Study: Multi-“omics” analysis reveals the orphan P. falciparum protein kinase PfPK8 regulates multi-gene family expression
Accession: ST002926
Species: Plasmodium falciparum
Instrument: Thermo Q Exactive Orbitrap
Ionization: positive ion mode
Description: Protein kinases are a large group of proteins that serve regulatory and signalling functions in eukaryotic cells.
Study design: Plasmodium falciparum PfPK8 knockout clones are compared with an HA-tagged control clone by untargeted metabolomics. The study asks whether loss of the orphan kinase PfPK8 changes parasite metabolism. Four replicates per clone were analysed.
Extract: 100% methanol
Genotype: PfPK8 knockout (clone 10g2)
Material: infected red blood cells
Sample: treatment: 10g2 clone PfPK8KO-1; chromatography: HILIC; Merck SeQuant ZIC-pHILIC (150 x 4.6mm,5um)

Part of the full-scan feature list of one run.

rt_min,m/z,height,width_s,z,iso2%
20.93,120.966,1.2e5,7,-,-
21.00,340.303,3.4e5,8,-,-
21.06,369.250,8.9e5,16,1,-
21.06,185.129,5.0e5,16,2,-
21.06,340.215,3.1e5,11,-,-
21.14,331.148,3.9e5,28,-,-
21.16,353.155,1.2e5,31,-,-
21.19,340.303,2.6e5,11,-,-
21.23,175.144,1.2e6,12,-,-
21.23,257.933,1.4e5,13,-,-
21.28,340.225,1.9e5,14,-,-
21.42,189.182,1.5e5,7,-,-
21.49,340.303,3.2e5,4,-,-
21.49,298.187,2.2e5,18,-,-
21.49,130.086,1.3e5,17,-,-
21.66,120.966,1.2e5,6,-,-
21.89,246.181,1.2e6,11,1,2
21.92,123.040,4.0e5,198,-,-
21.92,340.303,2.2e5,14,-,-
21.98,115.087,3.4e5,13,1,-
21.99,116.071,1.3e6,14,1,-
22.01,155.079,2.5e5,11,1,-
22.06,252.163,4.5e5,10,2,-
22.06,146.165,2.6e5,167,-,-
22.14,161.128,3.6e5,12,1,-
22.15,97.991,1.5e5,135,-,-
22.31,189.135,2.7e5,14,-,-
22.47,255.098,3.0e5,24,1,-
22.61,147.099,5.1e5,3,-,-
22.63,210.109,2.8e5,24,1,-
22.63,191.077,2.8e5,24,-,-
22.63,413.166,1.5e5,16,-,-
22.65,499.252,1.3e5,11,1,-
22.66,315.201,4.6e5,13,1,-
22.66,461.293,2.1e5,11,1,24
22.66,358.200,1.3e5,16,-,-
22.66,337.183,1.2e5,14,-,-
22.68,185.069,4.8e5,18,-,-
22.68,315.187,3.7e5,16,1,23
22.68,129.102,3.6e5,14,1,-
22.68,391.185,2.3e5,15,-,-
22.68,477.271,1.9e5,10,1,-
22.68,331.165,1.8e5,14,-,-
22.68,337.169,1.2e5,18,1,-
22.68,629.379,1.2e5,11,1,39
22.70,191.103,3.1e5,14,-,-
22.70,148.110,2.8e5,14,-,-
22.73,147.125,6.2e5,8,1,-
22.73,147.103,4.8e5,4,-,-
22.73,226.086,1.3e5,22,-,-
22.75,147.097,2.2e5,6,1,-
22.78,147.092,1.2e5,14,-,-
22.81,209.075,1.4e5,27,1,-
22.97,205.068,1.2e5,39,-,-
23.02,217.068,2.1e5,35,-,-
23.54,175.134,4.9e5,6,-,-
23.61,175.144,1.5e5,6,-,-
23.63,175.103,6.4e5,7,-,-
23.64,219.109,2.2e5,18,-,-
23.64,213.075,1.5e5,23,-,-
23.66,197.101,6.9e5,23,1,-
23.68,349.230,1.1e6,12,1,-
23.68,176.116,4.8e5,22,-,-
23.68,371.215,2.9e5,13,-,-
23.68,238.115,2.4e5,22,-,-
23.68,219.083,1.4e5,25,-,-
23.69,158.092,1.2e5,16,-,-
23.71,175.098,4.6e5,8,-,-
23.73,175.136,9.8e5,7,1,-
23.73,175.106,7.4e5,10,-,-
23.73,175.094,2.6e5,21,-,-
24.70,141.051,1.3e5,118,-,-
25.65,239.139,1.6e5,139,-,-
25.83,186.944,1.5e5,10,1,14
25.87,217.068,2.2e5,120,1,-
25.87,292.908,1.2e5,9,1,-
25.89,205.068,2.2e5,24,-,-
25.99,413.288,2.7e5,32,-,-
26.09,128.945,4.6e5,8,-,-
26.13,128.966,7.3e5,8,-,-
26.13,413.790,1.5e5,32,-,-
26.14,128.970,3.3e5,6,-,-
26.14,307.896,2.4e5,18,-,-
26.14,507.376,1.4e5,9,-,-
26.16,844.775,2.2e5,12,-,-
26.17,235.921,5.3e5,17,-,-
26.17,539.847,3.9e5,13,-,-
26.17,433.883,3.6e5,16,-,-
26.17,497.856,3.1e5,14,-,-
26.17,707.811,2.4e5,10,-,-
26.17,664.350,2.1e5,11,2,-
26.17,128.915,1.8e5,18,-,-
26.17,602.349,1.4e5,12,2,-
26.17,938.277,1.3e5,11,-,-
26.17,476.376,1.2e5,8,-,-
26.19,738.812,1.2e6,14,-,-
26.19,506.874,1.0e6,13,-,-
26.19,747.830,7.7e5,13,-,-
26.19,727.821,7.7e5,13,1,-
26.19,1030.778,7.1e5,13,-,-
26.19,495.883,5.8e5,16,-,-
26.19,937.778,3.7e5,13,-,-
26.19,990.758,3.5e5,13,-,-
26.19,592.799,3.3e5,17,-,-
26.19,398.886,3.2e5,18,-,-
26.19,1114.761,3.1e5,13,-,-
26.19,801.815,3.1e5,13,-,-
26.19,1021.759,2.7e5,13,-,-
26.19,957.786,2.5e5,13,-,-
26.19,453.892,2.5e5,11,-,-
26.19,717.331,2.3e5,12,-,-
26.19,329.891,1.8e5,15,-,-
26.19,580.869,1.8e5,9,-,-
26.19,320.904,1.8e5,16,-,-
26.19,196.105,1.7e5,420,-,-
26.19,561.829,1.6e5,11,-,-
26.19,790.322,1.6e5,10,2,-
26.19,1242.700,1.5e5,11,-,-
26.19,843.804,1.5e5,7,-,-
26.19,465.385,1.2e5,11,-,-
26.19,917.767,1.2e5,12,-,-
26.19,213.939,1.2e5,5,-,-
26.19,1148.230,1.1e5,7,-,-
26.21,508.847,1.3e6,14,1,-
26.21,621.857,1.2e6,13,1,-
26.21,486.838,1.2e6,15,-,-
26.21,663.848,1.1e6,15,1,-
26.21,758.821,1.1e6,14,1,-
26.21,705.839,9.7e5,13,1,-
26.21,537.874,9.3e5,13,-,-
26.21,862.813,8.7e5,13,1,-
26.21,530.828,8.1e5,13,-,-
26.21,559.856,8.0e5,13,1,-
26.21,926.786,6.0e5,14,1,-
26.21,517.865,6.0e5,15,-,-
26.21,853.795,5.4e5,15,-,-
26.21,444.874,5.3e5,13,-,-
26.21,831.813,4.9e5,13,-,-
26.21,895.785,4.8e5,13,1,-
26.21,528.855,4.5e5,13,-,-
26.21,371.882,4.5e5,13,-,-
26.21,696.815,4.2e5,11,-,-
26.21,873.804,4.2e5,15,-,-
26.21,915.795,3.9e5,10,-,-
26.21,581.838,3.8e5,13,-,-
26.21,234.943,3.8e5,12,-,-
26.21,455.865,3.2e5,13,-,-
26.21,435.855,3.1e5,13,-,-
26.21,1220.724,2.7e5,11,-,-
26.21,948.768,2.2e5,14,-,-
26.21,728.323,2.2e5,11,2,-
26.21,633.349,2.1e5,17,-,-
26.21,391.891,2.1e5,15,-,-
26.21,833.786,2.1e5,7,-,-
26.21,999.774,2.1e5,12,-,-
26.21,622.358,2.1e5,12,2,-
26.21,519.836,2.0e5,9,-,-
26.21,706.341,1.9e5,10,2,-
26.21,447.348,1.9e5,8,-,-
26.21,1105.739,1.8e5,12,-,-
26.21,980.270,1.7e5,4,-,-
26.21,549.367,1.7e5,16,-,-
26.21,234.886,1.7e5,8,-,-
26.21,568.874,1.7e5,8,-,-
26.21,896.287,1.6e5,7,-,-
26.21,927.287,1.5e5,17,2,-
26.21,812.303,1.5e5,8,2,-
26.21,644.340,1.5e5,9,2,-
26.21,804.756,1.4e5,9,-,-
26.21,959.760,1.4e5,10,-,-
26.21,1231.710,1.3e5,17,-,-
26.23,590.857,1.2e6,14,1,-
26.23,968.777,1.1e6,13,1,-
26.23,676.811,9.5e5,15,-,-
26.23,601.847,9.0e5,13,-,-
26.23,413.859,8.9e5,12,-,-
26.23,592.829,8.4e5,13,1,-
26.23,685.830,8.3e5,15,1,-
26.23,614.811,7.1e5,13,-,-
26.23,906.776,6.5e5,13,-,-
26.23,466.844,6.4e5,13,-,-
26.23,1136.742,5.3e5,15,1,-
26.23,106.972,4.7e5,20,-,-
26.23,360.894,3.7e5,17,-,-
26.23,1010.768,3.3e5,13,-,-
26.23,979.769,3.1e5,13,-,-
26.23,780.799,3.1e5,13,-,-
26.23,1074.740,3.1e5,12,-,-
26.23,675.341,2.5e5,11,2,-
26.23,1147.729,2.3e5,11,-,-
26.23,409.231,2.0e5,27,-,-
26.23,748.331,2.0e5,12,-,-
26.23,720.774,1.9e5,12,-,-
26.23,296.905,1.8e5,13,-,-
26.23,314.903,1.8e5,13,-,-
26.23,1200.714,1.6e5,10,-,-
26.23,854.294,1.6e5,11,2,-
26.23,1041.766,1.5e5,9,-,-
26.23,832.314,1.5e5,12,2,-
26.23,541.819,1.4e5,12,-,-
